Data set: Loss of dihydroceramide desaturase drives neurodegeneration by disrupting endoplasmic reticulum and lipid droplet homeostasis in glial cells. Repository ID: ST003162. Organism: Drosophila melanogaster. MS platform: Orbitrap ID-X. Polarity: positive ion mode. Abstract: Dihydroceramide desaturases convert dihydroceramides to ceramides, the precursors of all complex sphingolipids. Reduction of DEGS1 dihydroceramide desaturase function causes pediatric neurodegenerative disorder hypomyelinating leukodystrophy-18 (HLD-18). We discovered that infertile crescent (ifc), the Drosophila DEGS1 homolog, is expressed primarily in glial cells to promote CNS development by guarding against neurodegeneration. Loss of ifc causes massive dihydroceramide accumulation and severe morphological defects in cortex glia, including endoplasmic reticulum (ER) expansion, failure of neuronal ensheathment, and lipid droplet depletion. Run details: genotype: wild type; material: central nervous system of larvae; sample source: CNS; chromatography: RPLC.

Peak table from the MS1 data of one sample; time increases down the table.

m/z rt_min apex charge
532.411 15.77 9.2e4 -
553.390 15.77 5.4e4 1
575.445 15.77 5.1e4 -
904.420 15.77 4.6e4 -
782.570 15.77 2.9e4 -
396.332 15.77 2.7e4 -
589.461 15.77 2.7e4 -
948.384 15.77 2.5e4 -
954.398 15.78 4.0e4 1
1086.397 15.78 2.8e4 -
729.526 15.78 4.4e4 -
537.881 15.80 2.9e4 -
1474.084 15.80 5.1e4 1
723.557 15.80 3.5e4 -
700.572 15.81 1.3e5 1
728.523 15.81 9.8e4 -
770.614 15.81 9.6e4 1
720.554 15.81 3.6e4 1
1111.471 15.81 2.6e4 -
327.895 15.82 4.8e4 -
1027.497 15.82 3.6e4 -
998.496 15.82 3.0e4 -
462.845 15.82 2.7e4 -
784.542 15.83 7.7e4 -
885.705 15.83 7.0e4 1
1005.516 15.83 6.2e4 1
722.554 15.83 5.7e4 -
842.638 15.84 1.5e5 -
864.525 15.84 8.4e4 -
807.068 15.84 4.6e4 -
611.609 15.84 3.9e4 1
869.541 15.84 3.6e4 -
942.542 15.84 2.8e4 -
982.530 15.84 1.8e5 1
1026.494 15.84 6.7e4 -
554.526 15.84 6.6e4 1
802.559 15.84 3.2e4 1
1180.476 15.84 2.4e4 -
828.622 15.85 1.5e5 1
532.470 15.85 1.3e5 1
